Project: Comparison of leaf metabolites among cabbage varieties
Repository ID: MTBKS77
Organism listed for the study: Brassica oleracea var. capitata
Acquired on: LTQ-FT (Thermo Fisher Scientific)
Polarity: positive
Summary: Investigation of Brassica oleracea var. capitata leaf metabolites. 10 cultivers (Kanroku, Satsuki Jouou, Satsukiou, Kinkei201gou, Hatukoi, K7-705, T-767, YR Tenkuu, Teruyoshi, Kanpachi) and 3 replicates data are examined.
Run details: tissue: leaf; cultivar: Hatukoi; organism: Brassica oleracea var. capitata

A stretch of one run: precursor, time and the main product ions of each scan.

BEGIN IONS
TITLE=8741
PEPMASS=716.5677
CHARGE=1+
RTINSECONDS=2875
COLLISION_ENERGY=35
492.3527 100
604.2279 60
465.3401 52
573.3332 49
554.3742 42
698.5461 34
314.3899 33
466.4267 30
502.2317 21
491.3889 19
639.1671 18
455.2109 17
345.3964 15
605.1180 14
481.6850 13
590.7794 10
602.7209 6
438.0336 5
449.4528 5
END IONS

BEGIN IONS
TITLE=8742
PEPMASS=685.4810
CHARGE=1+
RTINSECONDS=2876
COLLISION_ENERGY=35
573.4326 100
587.6089 54
624.8771 34
331.1895 25
667.4965 19
317.1371 19
588.2720 18
610.7720 15
567.5967 15
317.7503 14
471.2827 14
504.1166 13
473.0681 12
640.6036 12
497.0021 10
464.4651 10
668.5641 9
653.7895 8
605.4947 8
373.2249 7
625.5504 6
261.1931 6
528.7094 5
534.2403 5
333.2831 4
341.3400 3
559.4439 3
END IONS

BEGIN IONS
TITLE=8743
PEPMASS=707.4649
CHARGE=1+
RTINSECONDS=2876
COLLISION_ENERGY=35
595.4347 100
573.5327 9
689.4606 6
319.2799 3
673.3806 3
END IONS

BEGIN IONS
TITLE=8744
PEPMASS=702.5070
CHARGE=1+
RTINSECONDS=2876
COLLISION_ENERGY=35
685.5956 100
532.5569 84
491.3160 77
693.8654 63
573.4964 57
453.1130 51
590.6139 46
645.6700 39
646.6064 36
610.3617 31
403.6564 27
589.2269 26
670.5690 25
220.1769 22
478.5121 14
END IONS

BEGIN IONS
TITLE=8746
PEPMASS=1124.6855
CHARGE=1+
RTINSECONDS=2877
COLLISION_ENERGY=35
1065.6693 100
1066.6298 85
1105.6798 22
1106.6603 21
994.5972 7
995.5771 6
1095.6991 4
1096.7457 3
1038.6135 3
END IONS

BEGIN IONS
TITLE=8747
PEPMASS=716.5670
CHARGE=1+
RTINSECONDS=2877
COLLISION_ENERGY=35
492.3071 100
604.3546 33
466.4047 31
438.1412 30
491.3224 29
465.3491 21
504.7351 17
573.0594 17
554.5336 14
493.5977 11
498.3046 7
519.2136 6
618.4343 6
698.5195 3
END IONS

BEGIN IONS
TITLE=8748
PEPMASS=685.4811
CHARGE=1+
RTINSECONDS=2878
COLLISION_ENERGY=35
573.3504 100
566.8522 71
605.5245 67
587.0366 67
395.4453 61
593.6065 38
331.1868 34
666.6242 31
485.3709 27
317.3627 27
403.9151 26
342.9208 25
525.2642 24
625.4855 23
653.6094 21
667.5892 20
463.0961 20
476.3234 20
582.0509 18
629.2581 14
335.3105 14
657.6237 13
627.4145 10
346.9575 10
239.0856 10
425.3240 7
END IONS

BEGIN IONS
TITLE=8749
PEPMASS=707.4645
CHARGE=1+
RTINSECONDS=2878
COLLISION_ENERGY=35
595.4185 100
613.6249 5
573.4572 4
END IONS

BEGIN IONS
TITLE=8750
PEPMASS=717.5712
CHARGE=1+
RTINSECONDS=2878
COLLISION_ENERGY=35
492.2495 100
574.3303 70
619.6156 63
493.3777 63
605.0643 45
699.8607 34
555.4653 29
681.7459 27
625.2992 24
619.0125 22
554.0574 17
648.6375 17
340.0836 15
671.9770 13
439.6909 13
407.0869 12
228.2235 10
607.5046 10
587.7186 9
686.2288 8
699.1845 7
700.4704 7
597.4544 7
561.4577 6
END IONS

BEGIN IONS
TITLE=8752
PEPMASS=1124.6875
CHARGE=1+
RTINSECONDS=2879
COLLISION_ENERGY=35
1066.6104 100
1065.6158 74
1106.6736 22
1105.6792 18
994.5315 7
995.5623 6
1096.7532 4
1038.6974 3
END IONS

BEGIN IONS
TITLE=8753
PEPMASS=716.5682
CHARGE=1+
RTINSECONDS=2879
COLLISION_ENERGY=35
492.3031 100
491.3630 50
466.2766 35
604.4203 19
465.2071 18
622.5480 14
573.5495 13
618.5511 13
554.5178 11
207.2144 6
576.0024 5
553.8195 4
684.4971 4
616.3879 4
273.2885 4
374.3777 3
689.4639 3
243.2676 3
END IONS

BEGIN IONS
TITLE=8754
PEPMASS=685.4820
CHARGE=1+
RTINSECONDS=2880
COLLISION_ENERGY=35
485.4061 100
667.2684 89
626.1756 77
337.3969 54
473.0236 52
257.2079 49
569.4805 47
625.3865 43
428.9139 42
653.2110 41
605.6697 40
666.5826 39
399.3884 37
572.9339 36
627.4210 34
326.1278 31
355.3166 25
374.2912 23
212.1478 21
559.1236 20
591.1104 18
642.6194 15
585.6035 11
END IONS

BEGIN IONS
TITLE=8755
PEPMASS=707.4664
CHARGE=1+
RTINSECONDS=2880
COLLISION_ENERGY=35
595.5353 100
321.3397 6
348.8919 5
616.4307 5
615.1254 4
593.5379 4
690.1716 4
550.3310 4
609.3995 3
461.2755 3
421.3547 3
END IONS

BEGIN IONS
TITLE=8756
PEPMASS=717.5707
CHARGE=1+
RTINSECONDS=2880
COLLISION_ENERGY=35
591.5507 100
492.2234 92
673.4317 91
361.2633 88
299.0574 75
493.4034 73
574.6587 72
686.2169 71
322.3029 68
685.2204 67
466.2233 66
465.4482 64
661.4119 63
555.4709 60
554.4359 59
605.7684 47
417.7815 36
281.7825 35
699.4952 31
604.9763 27
491.4614 26
467.3764 26
475.4191 25
617.6636 21
537.1142 17
609.3571 16
619.5801 16
597.5157 15
405.3192 14
420.4806 14
681.3163 11
209.1197 10
494.3059 8
END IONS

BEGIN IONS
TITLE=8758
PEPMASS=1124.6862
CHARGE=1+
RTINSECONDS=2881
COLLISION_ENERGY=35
1065.6820 100
1066.6458 81
1105.6708 23
1106.6526 20
994.5531 7
995.6174 5
1095.6727 4
1037.6909 3
1038.6414 3
1096.6411 3
END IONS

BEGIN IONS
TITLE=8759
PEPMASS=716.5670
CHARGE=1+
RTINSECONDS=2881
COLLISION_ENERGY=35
492.3546 100
491.3422 45
466.3986 38
465.3956 35
554.5659 22
618.1507 13
493.3436 10
450.9109 10
604.6509 9
417.0524 8
697.8403 7
680.2071 6
573.4288 6
439.3696 6
536.3422 5
503.0251 5
599.3803 4
616.3967 3
467.1545 3
END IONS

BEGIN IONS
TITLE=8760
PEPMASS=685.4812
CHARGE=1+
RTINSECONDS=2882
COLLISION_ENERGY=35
573.5803 100
582.8994 81
408.3025 44
334.1846 44
627.3116 42
440.3239 39
205.2353 39
335.3120 36
346.9774 35
565.7566 33
605.8300 30
418.9183 30
301.1988 29
315.2599 28
429.1163 26
667.2068 26
473.0753 24
317.3903 22
435.0826 17
626.1977 15
666.4452 12
643.0658 10
331.2816 9
606.9166 7
END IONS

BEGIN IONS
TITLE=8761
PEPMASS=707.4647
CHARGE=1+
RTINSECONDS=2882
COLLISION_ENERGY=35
595.3906 100
613.5997 11
689.5472 6
582.6108 4
429.1467 3
609.4176 3
END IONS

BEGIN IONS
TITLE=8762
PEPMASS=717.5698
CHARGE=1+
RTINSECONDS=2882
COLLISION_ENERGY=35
619.2226 100
492.2603 83
699.4891 46
491.0835 22
493.2927 20
467.4781 16
574.4821 15
398.3329 14
263.1257 13
435.0991 13
361.0740 12
466.1088 12
457.1950 12
605.6118 11
370.7087 9
560.3405 7
340.2756 7
403.2276 6
521.2886 6
494.0905 6
546.3145 5
686.3511 5
661.5141 5
463.2004 4
637.7451 4
383.2780 4
573.3288 3
453.3769 3
END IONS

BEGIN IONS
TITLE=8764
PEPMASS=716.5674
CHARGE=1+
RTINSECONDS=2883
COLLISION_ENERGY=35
492.3981 100
503.4933 50
491.4062 44
573.1514 36
554.2183 27
698.1405 21
596.6969 20
466.2371 18
467.0176 15
322.1340 15
320.3297 14
311.2959 13
561.4783 13
686.2378 12
604.8063 12
493.2969 11
465.0468 11
305.9773 9
618.3928 8
446.2792 6
452.3810 6
615.2323 5
476.3561 4
END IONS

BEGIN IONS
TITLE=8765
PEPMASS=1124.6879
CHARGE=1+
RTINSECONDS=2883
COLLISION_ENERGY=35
1065.6312 100
1066.6387 90
1106.6179 23
1105.6833 23
995.6616 6
994.6826 6
1095.6678 4
1038.6934 4
END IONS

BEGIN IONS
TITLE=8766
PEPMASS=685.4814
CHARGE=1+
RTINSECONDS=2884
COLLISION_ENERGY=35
573.5217 100
627.6428 93
666.2502 89
625.6638 88
435.2275 56
591.7425 44
643.4257 37
583.4831 36
623.9368 35
473.0444 29
485.2469 28
587.5881 25
598.6157 24
317.1562 23
338.1047 22
426.4965 21
341.2056 18
421.4206 18
593.0320 14
335.6610 9
415.6716 6
328.3255 6
END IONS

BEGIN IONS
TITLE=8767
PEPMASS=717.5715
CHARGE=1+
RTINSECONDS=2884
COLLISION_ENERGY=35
605.6335 100
619.3873 71
341.2848 63
574.4466 53
492.3912 51
554.6213 50
537.5438 39
573.5140 30
370.9395 30
651.5655 25
504.4684 24
435.4765 24
601.2964 22
555.5521 22
493.4743 22
505.0824 22
506.1175 21
320.3826 19
491.6990 18
445.9653 18
699.2905 17
545.2911 13
549.3769 13
617.2632 12
637.3879 12
378.1313 11
604.5665 11
424.1434 10
251.1023 8
421.2078 8
587.3297 7
371.8645 6
430.3131 6
342.0488 6
677.3940 5
349.3182 5
END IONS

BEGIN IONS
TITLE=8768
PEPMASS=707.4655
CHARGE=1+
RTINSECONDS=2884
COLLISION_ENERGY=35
595.5016 100
613.4365 4
573.5087 4
END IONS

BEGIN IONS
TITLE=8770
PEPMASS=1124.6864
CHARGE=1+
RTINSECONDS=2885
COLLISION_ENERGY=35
1066.6516 100
1065.6346 91
1106.6045 24
1105.6638 22
994.5906 7
995.6057 7
1038.6416 4
1096.7074 4
1095.6765 3
1037.6364 3
END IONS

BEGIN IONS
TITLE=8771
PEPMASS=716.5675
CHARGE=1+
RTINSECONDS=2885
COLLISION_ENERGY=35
573.4798 100
492.3495 86
554.2071 54
491.3160 45
429.3517 12
465.4809 11
604.2633 9
698.4966 6
536.3631 6
572.4451 5
590.6228 4
354.7920 4
335.0967 4
554.9405 4
466.2917 4
357.3334 3
618.5121 3
505.4006 3
587.2302 3
575.3086 3
623.4734 3
END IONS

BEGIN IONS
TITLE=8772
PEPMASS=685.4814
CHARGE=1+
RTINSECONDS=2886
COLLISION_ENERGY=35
573.3525 100
587.0729 33
425.2290 31
274.9806 21
354.0905 19
346.4260 18
627.3751 12
317.2177 11
524.2763 11
391.4086 10
667.0505 10
213.0716 9
591.8224 9
572.3701 8
658.3483 6
667.7747 5
389.4095 5
419.2793 5
473.4136 4
249.1501 4
515.3422 4
349.0754 4
END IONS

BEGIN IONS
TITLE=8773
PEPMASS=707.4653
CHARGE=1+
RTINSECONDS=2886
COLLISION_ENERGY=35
595.5052 100
689.4278 5
613.5173 5
573.4415 4
END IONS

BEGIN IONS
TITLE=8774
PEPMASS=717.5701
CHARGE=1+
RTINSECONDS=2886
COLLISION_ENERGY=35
605.5263 100
619.4097 89
574.6508 83
237.0951 76
554.6902 45
436.8632 45
408.0316 43
505.7913 42
493.3222 41
555.4741 40
466.2294 33
430.3038 29
458.8863 28
590.6070 26
617.4913 25
637.2024 24
491.5939 24
329.2676 22
681.4256 22
699.5338 22
429.0147 18
517.2684 17
503.0450 13
689.9171 12
648.5057 12
492.2199 12
513.2888 11
506.4858 7
END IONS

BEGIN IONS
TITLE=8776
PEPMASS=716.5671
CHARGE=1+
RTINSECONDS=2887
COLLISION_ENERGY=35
492.1700 100
466.2878 59
406.2318 48
542.4524 43
510.1503 40
554.2230 39
618.2712 37
460.4341 37
503.3565 34
405.2369 29
604.6580 25
660.3952 24
491.1505 18
699.1699 16
672.5486 16
573.1489 16
317.1161 15
467.3867 15
532.6494 13
588.1256 13
575.7264 9
586.4039 6
534.4564 6
354.8976 6
481.3178 6
619.7968 5
END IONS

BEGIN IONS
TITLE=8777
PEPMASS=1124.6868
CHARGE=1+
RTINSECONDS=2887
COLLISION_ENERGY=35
1066.6749 100
1065.6786 64
1106.6207 26
1105.6683 13
995.6787 8
994.5226 6
1096.5815 5
1038.6443 4
1037.7451 4
END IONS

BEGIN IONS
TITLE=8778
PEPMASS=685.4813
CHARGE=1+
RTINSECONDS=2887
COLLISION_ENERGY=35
572.9951 100
557.3524 79
657.5269 67
405.2042 64
669.3505 56
667.5045 55
473.5151 47
573.6833 44
587.1737 34
460.1402 31
628.4570 31
313.0823 30
611.5764 28
605.8651 25
626.6347 22
587.9017 21
599.5543 21
421.1452 20
580.1199 18
256.8795 18
666.5330 17
553.5364 15
651.4619 14
542.5295 13
625.6897 13
648.5807 11
642.1764 11
375.2513 10
427.9905 9
486.8276 9
655.9810 7
261.0786 7
END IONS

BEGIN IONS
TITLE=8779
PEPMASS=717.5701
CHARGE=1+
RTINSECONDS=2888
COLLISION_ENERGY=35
605.4853 100
619.4221 53
574.4637 42
699.4166 37
700.5554 32
685.2137 27
549.4802 26
681.4387 22
505.0076 19
492.1745 17
407.3659 16
493.2864 16
289.2000 14
701.5684 11
537.3955 11
504.3431 7
515.3313 6
450.1099 6
587.3417 6
465.1834 5
555.7049 5
307.7332 5
604.6654 5
300.1200 4
599.4006 4
622.9969 4
END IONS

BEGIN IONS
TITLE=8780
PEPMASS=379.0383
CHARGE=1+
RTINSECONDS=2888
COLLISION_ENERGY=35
311.0396 100
309.9741 31
END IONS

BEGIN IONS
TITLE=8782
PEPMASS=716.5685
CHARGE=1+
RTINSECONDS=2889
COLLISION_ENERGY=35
492.4593 100
491.2971 93
573.5046 90
467.2505 59
536.3673 54
479.2438 50
474.1907 44
554.2805 40
604.4315 39
466.2302 29
618.5689 29
688.3524 29
670.2665 17
478.4755 15
545.3428 11
END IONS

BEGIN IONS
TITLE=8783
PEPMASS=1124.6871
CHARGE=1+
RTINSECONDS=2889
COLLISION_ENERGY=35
1066.6399 100
1065.6858 99
1106.6847 26
1105.7247 22
994.5608 8
995.5740 6
1038.6512 4
1095.6550 3
END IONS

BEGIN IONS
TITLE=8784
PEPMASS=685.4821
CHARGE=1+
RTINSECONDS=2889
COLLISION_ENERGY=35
573.4018 100
389.2499 39
587.6405 39
317.0467 31
625.6390 27
666.6356 24
349.2095 24
667.6876 17
396.2297 16
605.7377 13
627.7332 12
499.4995 11
643.2849 11
338.1910 10
551.2855 9
472.2918 9
372.1606 9
383.2890 8
669.2740 7
380.2015 6
221.2002 5
585.3649 5
426.3151 5
613.3391 4
END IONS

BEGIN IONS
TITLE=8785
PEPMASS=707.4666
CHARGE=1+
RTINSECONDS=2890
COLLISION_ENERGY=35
595.3943 100
596.0490 4
613.5320 3
352.2585 3
323.3500 3
END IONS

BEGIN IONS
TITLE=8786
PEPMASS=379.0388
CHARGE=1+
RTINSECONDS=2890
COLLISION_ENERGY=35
311.0211 100
310.1517 44
END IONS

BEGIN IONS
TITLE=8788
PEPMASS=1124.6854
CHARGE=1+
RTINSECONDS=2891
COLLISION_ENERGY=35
1065.6909 100
1066.6372 98
1106.6675 26
1105.6904 22
994.6228 8
995.6238 8
1096.6355 4
1095.6204 3
1037.6604 3
1038.6671 3
END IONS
